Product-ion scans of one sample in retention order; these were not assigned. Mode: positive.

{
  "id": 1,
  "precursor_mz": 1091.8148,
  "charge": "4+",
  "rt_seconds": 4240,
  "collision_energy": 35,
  "ms2": [[1058.934, 100.0], [1362.593, 62.4], [1393.087, 37.2], [1143.199, 36.5], [1192.107, 30.8], [1221.095, 27.8], [1313.693, 27.0], [1022.399, 25.0], [1105.411, 21.6], [1411.500, 14.7], [1072.417, 11.1], [1356.629, 8.1], [1280.294, 6.2], [1048.331, 6.0], [1336.623, 6.0], [1223.317, 5.5], [1363.692, 5.4], [1301.514, 5.1]]
}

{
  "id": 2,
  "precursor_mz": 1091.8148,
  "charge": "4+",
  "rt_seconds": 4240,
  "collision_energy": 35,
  "ms2": [[1059.095, 100.0], [1362.653, 58.4], [1221.362, 40.2], [1143.214, 39.3], [1411.732, 33.4], [1313.772, 29.5], [1022.328, 23.0], [1393.512, 21.8], [1192.120, 15.0], [1392.741, 14.7], [1105.446, 13.5], [1336.339, 12.8], [1214.940, 9.1], [1011.018, 8.3], [1072.430, 7.6], [1406.106, 7.5], [1356.954, 6.6], [1279.978, 6.3]]
}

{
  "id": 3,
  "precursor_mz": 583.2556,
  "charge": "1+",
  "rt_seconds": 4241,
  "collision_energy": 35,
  "ms2": [[402.282, 100.0], [565.404, 26.2], [304.257, 18.7], [555.379, 16.3], [403.322, 15.5], [539.387, 12.2], [568.322, 10.4], [280.243, 9.3], [566.401, 8.3], [511.438, 8.0], [510.343, 8.0], [366.312, 6.5], [521.477, 6.4], [358.303, 5.6], [374.326, 5.3], [342.221, 5.2], [404.397, 4.9], [384.313, 4.6]]
}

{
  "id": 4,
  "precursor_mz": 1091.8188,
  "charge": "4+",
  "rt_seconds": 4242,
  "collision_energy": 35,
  "ms2": [[1058.860, 100.0], [1362.346, 58.1], [1313.441, 42.1], [1143.010, 30.7], [1221.025, 26.8], [1022.083, 25.6], [1336.400, 19.8], [1191.952, 15.7], [1392.795, 10.9], [1831.199, 8.6], [1022.872, 7.9], [1054.380, 7.6], [1010.781, 7.2], [1223.341, 6.7], [1466.809, 6.4], [1405.274, 5.9], [1027.235, 5.9], [1411.419, 5.3]]
}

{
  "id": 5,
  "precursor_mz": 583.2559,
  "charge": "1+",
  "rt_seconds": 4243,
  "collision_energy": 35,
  "ms2": [[402.264, 100.0], [565.374, 28.8], [304.196, 18.8], [555.422, 15.8], [403.298, 15.1], [539.325, 13.2], [568.397, 9.8], [566.403, 8.5], [511.353, 7.9], [280.200, 7.7], [366.331, 7.1], [521.400, 6.8], [510.322, 6.8], [404.369, 5.4], [374.272, 5.4], [567.445, 5.0], [384.285, 4.9], [342.317, 4.6]]
}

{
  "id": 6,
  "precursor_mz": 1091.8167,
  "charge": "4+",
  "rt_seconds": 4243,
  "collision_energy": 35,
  "ms2": [[1058.974, 100.0], [1362.566, 55.9], [1392.980, 42.2], [1221.210, 35.3], [1411.616, 24.2], [1022.336, 20.2], [1313.754, 19.4], [1143.161, 16.9], [1192.061, 14.9], [1336.392, 9.9], [1279.721, 7.6], [1105.299, 6.4], [1192.846, 6.2], [1353.243, 6.1], [1657.480, 6.1], [1253.280, 6.0], [1060.451, 5.7], [1831.350, 5.4]]
}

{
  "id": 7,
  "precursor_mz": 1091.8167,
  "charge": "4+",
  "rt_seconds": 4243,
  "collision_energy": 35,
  "ms2": [[1313.491, 100.0], [1220.820, 89.2], [1713.908, 66.2], [960.812, 60.8], [929.470, 58.1], [572.704, 58.1], [1074.638, 55.3], [1068.103, 52.8], [476.232, 44.8], [1072.116, 36.8], [1073.381, 36.7], [957.505, 35.0], [1572.543, 31.6], [1021.924, 26.4], [1216.806, 26.1], [1222.956, 23.6], [1970.069, 23.6], [1027.451, 23.5]]
}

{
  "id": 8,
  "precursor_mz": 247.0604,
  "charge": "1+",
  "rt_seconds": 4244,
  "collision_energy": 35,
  "ms2": [[232.001, 100.0], [217.092, 3.0]]
}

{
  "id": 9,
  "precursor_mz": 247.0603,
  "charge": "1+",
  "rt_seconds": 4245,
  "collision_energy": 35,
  "ms2": [[231.985, 100.0], [217.027, 3.4]]
}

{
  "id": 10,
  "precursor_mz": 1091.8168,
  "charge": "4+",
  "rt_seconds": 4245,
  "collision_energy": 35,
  "ms2": [[1058.877, 100.0], [1362.676, 88.6], [1068.209, 43.6], [1192.016, 36.4], [767.373, 36.2], [1073.330, 32.6], [1448.949, 29.0], [740.257, 25.4], [728.615, 19.9], [1302.786, 19.8], [1055.399, 18.0], [1476.214, 18.0], [1313.800, 14.3]]
}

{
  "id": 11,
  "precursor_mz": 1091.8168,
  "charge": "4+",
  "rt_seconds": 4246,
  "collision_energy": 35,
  "ms2": [[1059.084, 100.0], [1143.262, 40.2], [1362.924, 29.9], [1221.294, 28.6], [1022.193, 26.9], [1392.967, 25.0], [1313.616, 24.7], [1362.305, 16.3], [1411.683, 15.8], [1192.274, 12.1], [1336.666, 10.8], [1105.584, 8.6], [1072.256, 7.9], [1314.263, 7.1], [1466.924, 6.9], [1279.910, 5.4], [1048.580, 5.1], [1412.321, 4.6]]
}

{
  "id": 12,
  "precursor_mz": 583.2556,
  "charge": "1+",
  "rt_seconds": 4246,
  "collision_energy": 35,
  "ms2": [[402.300, 100.0], [403.333, 32.0], [565.377, 23.6], [304.230, 17.6], [555.427, 14.8], [566.372, 13.6], [539.445, 12.2], [280.175, 9.9], [568.365, 9.6], [511.359, 8.1], [510.368, 7.7], [521.386, 6.3], [374.320, 6.0], [404.325, 5.8], [366.249, 5.7], [358.365, 5.5], [356.328, 5.3], [384.294, 5.2]]
}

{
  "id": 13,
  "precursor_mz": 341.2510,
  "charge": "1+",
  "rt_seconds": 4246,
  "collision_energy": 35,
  "ms2": [[323.252, 100.0], [121.039, 3.9], [135.055, 3.4], [305.310, 3.1], [149.038, 2.8], [147.049, 2.6], [161.060, 1.8], [245.203, 1.6], [299.170, 1.6], [108.979, 1.6], [231.151, 1.2], [217.054, 1.1], [176.965, 1.1], [189.129, 1.0]]
}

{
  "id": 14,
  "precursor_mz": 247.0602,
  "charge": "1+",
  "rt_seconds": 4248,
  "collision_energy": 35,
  "ms2": [[232.027, 100.0], [231.364, 5.4], [217.027, 3.3]]
}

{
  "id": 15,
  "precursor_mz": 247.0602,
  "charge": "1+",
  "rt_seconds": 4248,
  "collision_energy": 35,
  "ms2": [[232.073, 100.0], [233.010, 17.9], [217.117, 3.3]]
}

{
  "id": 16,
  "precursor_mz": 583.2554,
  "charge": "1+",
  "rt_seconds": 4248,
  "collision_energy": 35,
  "ms2": [[402.287, 100.0], [403.300, 33.7], [565.372, 22.2], [555.415, 16.2], [304.229, 14.9], [566.416, 13.5], [539.374, 11.5], [511.486, 8.1], [280.179, 7.6], [404.329, 7.4], [568.440, 7.4], [510.340, 7.4], [366.355, 7.3], [521.458, 7.0], [556.456, 5.7], [374.227, 5.5], [358.249, 4.8], [342.256, 4.6]]
}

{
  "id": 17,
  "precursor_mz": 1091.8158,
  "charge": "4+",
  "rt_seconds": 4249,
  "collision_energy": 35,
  "ms2": [[1059.042, 100.0], [1362.898, 87.8], [1221.318, 40.6], [1143.021, 36.5], [1022.291, 27.1], [1411.839, 26.4], [1393.604, 26.2], [1313.594, 24.4], [1192.529, 22.5], [1105.507, 22.0], [1392.833, 17.0], [1059.730, 13.1], [1072.481, 12.9], [1143.715, 12.1], [1279.900, 8.0], [1010.970, 6.4], [938.856, 5.8], [1054.410, 5.5]]
}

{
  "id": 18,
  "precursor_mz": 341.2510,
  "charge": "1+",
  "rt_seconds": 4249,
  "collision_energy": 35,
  "ms2": [[323.244, 100.0], [247.269, 5.1], [135.050, 3.1], [121.027, 2.2], [217.213, 2.1], [147.039, 2.1], [313.322, 2.0], [231.234, 2.0], [187.124, 1.7], [161.026, 1.7], [245.200, 1.7], [299.229, 1.6], [109.075, 1.6], [271.233, 1.4], [267.188, 1.2], [149.041, 1.2], [143.063, 1.1], [106.954, 1.1]]
}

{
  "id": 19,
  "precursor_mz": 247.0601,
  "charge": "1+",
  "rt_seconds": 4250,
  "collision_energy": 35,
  "ms2": [[232.081, 100.0], [233.007, 10.4], [217.245, 3.1]]
}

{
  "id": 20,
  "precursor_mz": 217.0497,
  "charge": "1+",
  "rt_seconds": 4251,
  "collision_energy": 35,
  "ms2": [[188.923, 100.0], [202.011, 81.1], [160.991, 17.8], [172.946, 12.2], [145.057, 1.6], [201.064, 1.3], [114.964, 1.3], [117.087, 1.1], [143.023, 1.0]]
}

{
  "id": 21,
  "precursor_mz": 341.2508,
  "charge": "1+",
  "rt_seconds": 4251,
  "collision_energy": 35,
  "ms2": [[323.251, 100.0], [247.219, 5.3], [134.969, 3.7], [121.031, 3.0], [245.160, 2.0], [175.078, 2.0], [161.059, 1.9], [147.116, 1.9], [149.053, 1.8], [189.177, 1.5], [177.217, 1.5], [156.958, 1.4], [109.048, 1.4], [163.159, 1.3], [205.141, 1.1], [231.118, 1.0]]
}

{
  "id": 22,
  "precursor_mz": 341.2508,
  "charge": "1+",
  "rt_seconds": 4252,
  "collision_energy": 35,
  "ms2": [[325.280, 100.0], [282.353, 9.0], [307.372, 4.2], [326.370, 3.1], [315.313, 1.4], [247.206, 1.4]]
}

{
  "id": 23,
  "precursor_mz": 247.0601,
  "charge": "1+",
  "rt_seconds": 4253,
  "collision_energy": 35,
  "ms2": [[232.123, 100.0], [233.049, 3.8], [217.289, 3.5]]
}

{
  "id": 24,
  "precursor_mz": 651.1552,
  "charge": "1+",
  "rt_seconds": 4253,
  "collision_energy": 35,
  "ms2": [[271.078, 100.0], [519.201, 61.3], [565.176, 6.1], [433.224, 4.9], [475.206, 2.6], [403.267, 2.6], [633.470, 1.5], [501.103, 1.2], [607.205, 1.0]]
}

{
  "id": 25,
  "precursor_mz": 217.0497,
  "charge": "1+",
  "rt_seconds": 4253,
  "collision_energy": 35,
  "ms2": [[202.043, 100.0], [188.929, 78.1], [173.069, 14.7], [160.971, 13.9], [117.011, 1.7], [145.056, 1.6]]
}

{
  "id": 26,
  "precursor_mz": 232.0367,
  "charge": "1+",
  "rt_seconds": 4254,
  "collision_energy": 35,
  "ms2": [[216.991, 100.0], [174.973, 2.3]]
}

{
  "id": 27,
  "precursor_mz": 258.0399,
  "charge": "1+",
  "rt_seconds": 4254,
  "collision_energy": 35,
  "ms2": [[239.130, 100.0], [250.967, 83.8], [240.134, 37.7], [123.087, 14.5], [202.014, 13.0], [215.228, 10.2], [212.153, 10.1], [145.182, 9.7], [171.101, 8.7], [144.101, 8.2], [100.910, 7.3], [210.759, 7.3], [156.915, 6.3], [166.087, 6.3], [247.991, 5.8], [230.191, 5.3], [185.877, 5.3], [146.985, 4.8]]
}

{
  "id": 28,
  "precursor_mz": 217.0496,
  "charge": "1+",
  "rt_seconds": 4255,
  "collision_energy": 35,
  "ms2": [[201.929, 100.0], [188.944, 49.4], [172.963, 14.1], [161.068, 9.0], [188.240, 2.7], [145.022, 1.5], [117.012, 1.5]]
}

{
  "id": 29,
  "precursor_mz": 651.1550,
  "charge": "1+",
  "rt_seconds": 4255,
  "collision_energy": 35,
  "ms2": [[271.039, 100.0], [519.200, 70.8], [565.163, 7.0], [433.120, 5.2], [475.225, 4.1], [633.403, 2.7], [403.283, 2.5], [632.502, 2.0], [501.166, 1.1]]
}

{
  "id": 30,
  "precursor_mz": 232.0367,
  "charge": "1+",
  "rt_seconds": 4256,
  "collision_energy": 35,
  "ms2": [[216.978, 100.0], [175.068, 2.2]]
}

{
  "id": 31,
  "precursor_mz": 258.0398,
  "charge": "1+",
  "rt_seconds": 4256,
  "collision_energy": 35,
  "ms2": [[250.914, 100.0], [239.068, 76.7], [157.078, 8.5], [185.090, 7.7], [94.907, 7.3], [214.892, 6.9], [122.980, 6.1], [197.108, 5.7], [142.938, 5.3], [240.287, 4.8], [226.252, 4.4], [214.035, 4.4], [79.031, 4.0], [174.858, 3.6], [216.931, 3.6], [109.116, 3.2]]
}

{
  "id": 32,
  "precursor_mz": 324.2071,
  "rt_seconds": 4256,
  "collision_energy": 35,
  "ms2": [[268.241, 100.0], [212.080, 3.1], [306.275, 1.7]]
}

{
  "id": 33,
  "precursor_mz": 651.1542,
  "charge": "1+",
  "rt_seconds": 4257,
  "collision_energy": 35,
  "ms2": [[271.047, 100.0], [519.141, 65.1], [433.252, 6.3], [565.087, 5.1], [475.269, 4.3], [632.390, 2.5], [403.262, 2.0], [501.129, 1.3], [313.064, 1.1]]
}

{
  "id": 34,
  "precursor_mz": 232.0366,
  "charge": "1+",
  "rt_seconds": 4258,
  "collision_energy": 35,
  "ms2": [[216.971, 100.0], [175.071, 2.6], [203.092, 1.1]]
}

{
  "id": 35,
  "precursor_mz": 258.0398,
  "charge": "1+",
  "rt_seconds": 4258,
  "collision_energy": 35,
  "ms2": [[250.888, 100.0], [239.208, 87.0], [240.235, 14.1], [214.890, 10.1], [242.169, 7.1], [230.159, 6.6], [130.968, 6.1], [243.303, 5.1], [229.095, 5.1], [140.938, 5.0], [165.936, 4.5]]
}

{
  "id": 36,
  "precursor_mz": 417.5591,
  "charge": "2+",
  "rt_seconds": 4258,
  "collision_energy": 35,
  "ms2": [[399.342, 100.0], [397.168, 24.1], [164.944, 17.7], [286.557, 16.9], [370.962, 15.5], [343.512, 15.1], [408.999, 14.6], [387.186, 14.6], [587.289, 14.4], [371.845, 13.7], [407.683, 11.9], [503.310, 11.8], [448.964, 10.9], [294.919, 10.9], [340.229, 10.9], [327.906, 10.5], [249.043, 10.4], [266.102, 9.6]]
}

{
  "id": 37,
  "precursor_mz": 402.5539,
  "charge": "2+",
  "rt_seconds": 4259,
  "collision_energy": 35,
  "ms2": [[381.777, 100.0], [217.104, 68.9], [361.140, 52.0], [384.441, 51.9], [340.574, 45.4], [385.164, 28.6], [247.062, 27.8], [390.345, 26.2], [393.571, 25.6], [341.510, 21.9], [370.661, 17.7], [279.455, 16.8], [357.177, 15.7], [378.905, 14.5], [358.226, 13.7], [375.056, 13.3], [311.777, 12.7], [294.479, 10.9]]
}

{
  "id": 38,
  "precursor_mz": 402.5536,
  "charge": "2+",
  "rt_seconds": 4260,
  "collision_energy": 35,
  "ms2": [[381.567, 100.0], [361.090, 72.5], [384.271, 72.0], [217.034, 64.3], [340.428, 49.3], [294.277, 38.6], [395.456, 37.6], [390.552, 35.7], [341.394, 33.5], [385.099, 28.0], [360.305, 27.1], [279.048, 24.0], [279.986, 22.7], [378.601, 20.1], [371.216, 19.0], [302.839, 17.2], [304.385, 16.8], [374.570, 15.9]]
}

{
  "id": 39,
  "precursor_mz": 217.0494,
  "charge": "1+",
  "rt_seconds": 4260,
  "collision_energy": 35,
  "ms2": [[201.988, 100.0], [173.056, 13.7], [189.023, 13.2], [203.014, 8.7], [161.074, 3.4], [190.105, 1.6], [116.999, 1.6], [145.135, 1.4], [174.052, 1.4], [115.073, 1.0]]
}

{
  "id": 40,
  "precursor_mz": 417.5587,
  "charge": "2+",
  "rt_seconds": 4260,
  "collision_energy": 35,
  "ms2": [[399.235, 100.0], [381.272, 22.8], [397.113, 19.1], [308.676, 15.9], [251.133, 14.1], [217.056, 12.2], [359.229, 12.2], [370.441, 10.6], [352.252, 10.6], [369.154, 9.6], [321.401, 8.9], [247.118, 8.6], [367.306, 7.9], [353.152, 7.9], [387.078, 7.6], [338.728, 7.3], [389.121, 7.3], [287.228, 6.9]]
}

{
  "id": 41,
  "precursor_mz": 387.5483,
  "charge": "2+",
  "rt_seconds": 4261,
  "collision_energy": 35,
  "ms2": [[246.129, 100.0], [366.686, 77.1], [369.325, 65.7], [346.045, 51.2], [375.104, 41.2], [247.039, 26.9], [264.772, 19.3], [341.471, 16.3], [337.027, 16.3], [351.268, 12.1], [273.166, 8.0], [315.381, 7.8], [263.922, 7.8], [299.309, 7.3], [217.094, 7.1], [279.042, 7.0], [292.310, 6.8], [302.958, 6.8]]
}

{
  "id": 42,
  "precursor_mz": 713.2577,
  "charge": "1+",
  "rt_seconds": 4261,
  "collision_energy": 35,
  "ms2": [[694.946, 100.0], [321.242, 80.1], [694.313, 56.9], [501.270, 55.1], [341.212, 52.4], [671.528, 39.4], [323.149, 34.0], [565.830, 32.9], [405.355, 27.7], [531.198, 25.0], [618.557, 22.6], [654.374, 22.3], [540.227, 22.2], [437.480, 21.3], [702.380, 21.0], [576.444, 18.4], [683.590, 18.4], [589.198, 17.1]]
}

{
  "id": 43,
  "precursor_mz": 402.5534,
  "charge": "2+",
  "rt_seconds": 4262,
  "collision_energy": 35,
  "ms2": [[361.165, 100.0], [381.756, 98.7], [384.421, 86.4], [216.998, 72.7], [340.403, 60.5], [385.209, 48.2], [390.309, 43.6], [371.089, 42.9], [247.137, 35.7], [294.293, 33.8], [322.241, 27.3], [279.146, 24.2], [280.214, 22.7], [375.183, 22.7], [393.401, 20.2], [295.202, 20.1], [366.435, 18.9], [360.170, 18.2]]
}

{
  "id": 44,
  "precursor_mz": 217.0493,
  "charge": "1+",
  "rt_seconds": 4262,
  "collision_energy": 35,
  "ms2": [[202.009, 100.0], [173.084, 13.0], [189.065, 9.8], [203.110, 5.9], [161.080, 2.5], [117.026, 1.8], [145.131, 1.4], [143.067, 1.0]]
}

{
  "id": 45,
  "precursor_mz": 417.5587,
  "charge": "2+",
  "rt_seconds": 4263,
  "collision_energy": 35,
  "ms2": [[399.240, 100.0], [308.952, 30.5], [294.039, 30.5], [396.977, 21.5], [353.058, 19.8], [381.296, 13.3], [395.312, 13.0], [371.967, 11.1], [410.728, 10.4], [409.233, 9.4], [367.296, 9.4], [332.567, 9.1], [375.281, 8.8], [309.754, 8.7], [305.301, 8.4], [401.161, 7.5], [251.011, 7.5], [240.974, 7.2]]
}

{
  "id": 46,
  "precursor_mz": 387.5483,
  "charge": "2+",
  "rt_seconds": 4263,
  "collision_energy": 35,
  "ms2": [[246.010, 100.0], [366.720, 92.8], [369.326, 50.7], [264.264, 42.8], [375.317, 24.5], [247.116, 18.1], [346.084, 17.9], [341.683, 14.3], [378.373, 13.5], [370.239, 13.5], [278.881, 10.9], [345.390, 9.7], [217.162, 9.1], [273.000, 9.1], [347.181, 7.8], [376.763, 7.6], [280.203, 7.0], [255.069, 6.2]]
}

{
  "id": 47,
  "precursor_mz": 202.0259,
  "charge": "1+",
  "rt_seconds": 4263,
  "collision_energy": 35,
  "ms2": [[173.952, 100.0], [146.037, 3.6]]
}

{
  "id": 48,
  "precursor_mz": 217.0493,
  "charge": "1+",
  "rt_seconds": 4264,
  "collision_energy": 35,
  "ms2": [[201.982, 100.0], [173.034, 13.4], [203.002, 11.6], [189.064, 7.1], [161.051, 2.2], [174.095, 1.6], [116.987, 1.6], [190.089, 1.4], [145.092, 1.2], [115.061, 1.1]]
}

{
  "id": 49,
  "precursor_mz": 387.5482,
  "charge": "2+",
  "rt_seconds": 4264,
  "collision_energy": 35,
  "ms2": [[246.172, 100.0], [369.369, 62.1], [366.596, 59.5], [346.107, 28.9], [375.330, 26.3], [378.173, 25.2], [247.186, 21.1], [341.276, 16.4], [351.244, 13.1], [347.198, 11.9], [343.319, 9.7], [264.866, 9.6], [325.417, 9.1], [355.393, 8.7], [527.249, 8.3], [216.941, 6.8], [356.245, 6.4], [172.869, 5.7]]
}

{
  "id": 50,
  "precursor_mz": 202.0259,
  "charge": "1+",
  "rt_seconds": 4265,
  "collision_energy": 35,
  "ms2": [[173.973, 100.0], [145.989, 3.4]]
}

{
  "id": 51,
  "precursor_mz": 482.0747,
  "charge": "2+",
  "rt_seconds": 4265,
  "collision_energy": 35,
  "ms2": [[374.118, 100.0], [359.228, 7.9], [394.045, 2.6], [358.458, 1.7], [382.591, 1.5], [383.259, 1.0], [383.914, 1.0]]
}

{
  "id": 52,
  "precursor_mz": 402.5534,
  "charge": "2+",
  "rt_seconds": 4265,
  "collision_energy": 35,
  "ms2": [[382.135, 100.0], [390.654, 27.5], [385.402, 8.4], [384.373, 7.9], [217.046, 7.4], [295.204, 4.4], [294.277, 4.3], [393.465, 4.1], [340.489, 4.0], [394.488, 2.8], [341.633, 2.7], [247.164, 2.1], [392.620, 1.7], [288.625, 1.6], [259.246, 1.5], [249.166, 1.4], [362.097, 1.3], [488.256, 1.3]]
}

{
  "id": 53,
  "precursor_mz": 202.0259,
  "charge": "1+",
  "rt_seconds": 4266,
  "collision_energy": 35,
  "ms2": [[173.924, 100.0], [145.973, 3.1]]
}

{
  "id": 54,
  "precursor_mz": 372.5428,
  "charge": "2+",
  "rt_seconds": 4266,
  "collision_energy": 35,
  "ms2": [[351.579, 100.0], [354.300, 42.1], [331.032, 29.6], [264.275, 19.2], [355.310, 11.6], [360.144, 9.7], [326.275, 7.7], [358.111, 7.0], [216.241, 6.4], [329.061, 5.1], [349.201, 3.8], [186.930, 3.7], [273.443, 3.6], [310.636, 3.6], [316.000, 3.3], [266.042, 2.7], [267.334, 2.6], [268.521, 2.5]]
}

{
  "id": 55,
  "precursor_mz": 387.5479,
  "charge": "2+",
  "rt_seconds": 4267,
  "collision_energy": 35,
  "ms2": [[367.216, 100.0], [347.115, 27.1], [246.151, 13.9], [375.721, 7.1], [369.275, 6.3], [280.296, 5.6], [370.376, 5.1], [247.114, 4.4], [279.510, 3.4], [346.478, 3.4], [377.428, 3.2], [379.440, 2.3], [528.422, 1.9], [343.681, 1.8], [371.286, 1.7], [345.472, 1.5], [356.864, 1.5], [341.474, 1.5]]
}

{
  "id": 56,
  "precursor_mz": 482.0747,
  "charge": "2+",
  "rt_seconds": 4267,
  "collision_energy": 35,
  "ms2": [[374.139, 100.0], [359.221, 8.4], [383.400, 2.6], [382.474, 1.6]]
}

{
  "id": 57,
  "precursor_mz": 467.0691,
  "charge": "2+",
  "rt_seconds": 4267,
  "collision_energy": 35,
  "ms2": [[359.127, 100.0], [367.556, 3.3], [379.246, 3.2], [370.067, 2.6], [370.932, 1.9], [344.020, 1.4], [368.932, 1.1]]
}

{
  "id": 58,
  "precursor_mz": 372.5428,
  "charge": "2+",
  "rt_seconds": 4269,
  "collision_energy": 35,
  "ms2": [[351.663, 100.0], [354.499, 36.5], [331.044, 24.9], [355.338, 15.4], [326.828, 9.2], [363.156, 9.1], [264.070, 7.9], [360.298, 5.8], [344.350, 5.6], [216.106, 5.2], [336.257, 4.6], [341.270, 4.3], [364.846, 4.2], [264.887, 4.1], [248.748, 4.1], [246.231, 3.5], [329.288, 3.4], [326.024, 3.2]]
}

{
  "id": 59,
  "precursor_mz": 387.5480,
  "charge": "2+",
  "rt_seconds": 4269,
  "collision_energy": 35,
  "ms2": [[367.138, 100.0], [347.007, 41.0], [246.138, 20.4], [369.426, 8.7], [375.569, 7.5], [280.352, 6.6], [370.328, 6.4], [379.350, 4.6], [352.246, 3.9], [315.419, 3.6], [279.586, 3.5], [378.678, 3.0], [341.311, 2.6], [364.815, 2.6], [367.756, 2.5], [377.820, 2.3], [351.323, 2.1], [217.138, 2.0]]
}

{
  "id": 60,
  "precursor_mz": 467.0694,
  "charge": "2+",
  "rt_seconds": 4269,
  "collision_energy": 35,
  "ms2": [[359.083, 100.0], [367.372, 3.7], [359.711, 2.1], [367.994, 2.1], [369.003, 1.9], [379.094, 1.6], [370.339, 1.1]]
}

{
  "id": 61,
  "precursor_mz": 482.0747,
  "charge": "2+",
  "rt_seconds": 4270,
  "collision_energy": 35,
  "ms2": [[374.139, 100.0], [359.274, 7.0], [358.635, 5.2], [382.459, 3.2], [374.822, 2.7], [393.917, 1.7], [463.399, 1.6], [385.820, 1.2], [383.954, 1.1]]
}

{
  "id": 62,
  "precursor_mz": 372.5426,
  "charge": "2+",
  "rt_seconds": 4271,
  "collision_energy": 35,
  "ms2": [[351.736, 100.0], [354.307, 89.4], [331.064, 61.5], [355.268, 34.6], [217.098, 22.3], [359.943, 17.4], [313.304, 14.5], [247.172, 14.5], [357.075, 13.2], [265.189, 11.9], [326.627, 11.6], [364.861, 11.6], [356.094, 9.5], [358.389, 9.3], [348.735, 9.1], [296.891, 7.8], [365.624, 6.5], [263.807, 6.0]]
}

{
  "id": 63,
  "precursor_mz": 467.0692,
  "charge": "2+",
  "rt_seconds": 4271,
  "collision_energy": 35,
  "ms2": [[359.152, 100.0], [367.487, 6.6], [369.763, 2.5], [368.553, 1.2], [379.179, 1.2]]
}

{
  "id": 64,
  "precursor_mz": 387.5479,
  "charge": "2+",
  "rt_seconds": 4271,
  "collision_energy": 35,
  "ms2": [[367.150, 100.0], [245.952, 9.9], [347.132, 8.7], [375.531, 6.4], [369.387, 5.6], [247.063, 2.5], [371.186, 2.3], [370.354, 2.3], [378.821, 1.9], [503.105, 1.8], [279.330, 1.4], [280.252, 1.4], [353.456, 1.2], [360.179, 1.2], [378.126, 1.1], [217.172, 1.1], [328.340, 1.1]]
}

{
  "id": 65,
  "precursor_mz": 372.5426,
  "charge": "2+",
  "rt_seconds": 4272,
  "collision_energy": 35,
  "ms2": [[352.102, 100.0], [355.186, 14.6], [354.413, 9.7], [264.984, 7.0], [216.153, 3.8], [246.997, 3.6], [217.113, 3.0], [529.180, 2.9], [326.306, 2.4], [337.354, 2.4], [360.735, 2.3], [332.271, 2.0], [358.197, 1.7], [272.691, 1.7], [223.215, 1.5], [273.830, 1.5], [327.715, 1.4], [341.266, 1.4]]
}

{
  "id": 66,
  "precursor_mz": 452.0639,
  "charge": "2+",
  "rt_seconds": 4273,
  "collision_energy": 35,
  "ms2": [[344.162, 100.0], [352.569, 29.2], [354.654, 3.3], [353.756, 2.5], [364.280, 1.4], [355.831, 1.3]]
}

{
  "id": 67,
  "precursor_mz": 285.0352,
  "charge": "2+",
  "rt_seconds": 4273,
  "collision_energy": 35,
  "ms2": [[264.593, 100.0], [272.955, 16.8], [267.226, 9.0], [266.260, 2.9], [272.175, 2.8], [244.016, 1.9], [197.223, 1.3], [257.060, 1.2]]
}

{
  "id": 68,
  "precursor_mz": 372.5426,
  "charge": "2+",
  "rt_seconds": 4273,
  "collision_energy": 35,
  "ms2": [[352.081, 100.0], [355.216, 13.6], [354.326, 6.8], [264.870, 5.8], [216.099, 4.4], [217.073, 3.3], [255.355, 2.7], [332.021, 2.4], [529.119, 2.3], [145.119, 1.7], [358.114, 1.7], [365.223, 1.5], [304.210, 1.5], [273.449, 1.5], [327.320, 1.4], [281.393, 1.4], [345.048, 1.3], [311.538, 1.3]]
}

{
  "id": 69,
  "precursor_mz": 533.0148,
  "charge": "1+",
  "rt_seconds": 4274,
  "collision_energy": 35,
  "ms2": [[316.986, 100.0], [272.999, 9.3], [424.189, 1.1]]
}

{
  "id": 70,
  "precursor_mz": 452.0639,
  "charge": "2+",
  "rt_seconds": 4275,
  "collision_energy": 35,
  "ms2": [[344.112, 100.0], [352.722, 26.7], [344.747, 3.7], [353.902, 3.5], [354.775, 2.1], [355.451, 1.7], [364.358, 1.5], [352.052, 1.5], [356.359, 1.2]]
}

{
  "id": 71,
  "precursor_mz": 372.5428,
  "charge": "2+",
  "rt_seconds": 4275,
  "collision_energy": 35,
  "ms2": [[352.129, 100.0], [355.290, 35.2], [354.420, 28.9], [352.817, 24.7], [215.980, 22.0], [264.705, 17.4], [529.215, 12.7], [217.097, 9.7], [364.146, 6.4], [529.885, 5.8], [255.328, 5.8], [327.524, 5.7], [229.197, 5.7], [263.742, 5.3], [317.246, 4.5], [265.469, 4.1], [247.140, 3.9], [360.671, 3.7]]
}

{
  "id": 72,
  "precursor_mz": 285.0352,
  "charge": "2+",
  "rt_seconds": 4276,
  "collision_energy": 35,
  "ms2": [[264.532, 100.0], [272.914, 20.0], [267.128, 10.7], [266.171, 3.7], [257.232, 1.3], [225.352, 1.3], [272.117, 1.1], [244.007, 1.1], [255.030, 1.1], [243.115, 1.1]]
}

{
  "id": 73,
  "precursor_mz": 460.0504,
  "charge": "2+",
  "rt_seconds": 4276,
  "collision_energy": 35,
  "ms2": [[351.907, 100.0], [360.187, 10.9], [345.133, 1.2], [363.894, 1.1], [362.477, 1.1]]
}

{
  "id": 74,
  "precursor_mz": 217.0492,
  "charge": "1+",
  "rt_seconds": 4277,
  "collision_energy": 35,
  "ms2": [[201.920, 100.0], [172.977, 13.2], [189.109, 3.4], [161.060, 1.9], [145.068, 1.8], [117.025, 1.6], [114.993, 1.1], [188.116, 1.0]]
}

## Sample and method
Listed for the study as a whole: Petroselinum crispum, blank sample
MS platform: LTQ-FT (Thermo Fisher Scientific)
This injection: treatment: cultivation shelf grown; tissue: shoot; organism: Petroselinum crispum; cultivar: Paramount
Title: LC-MS analysis of parsley
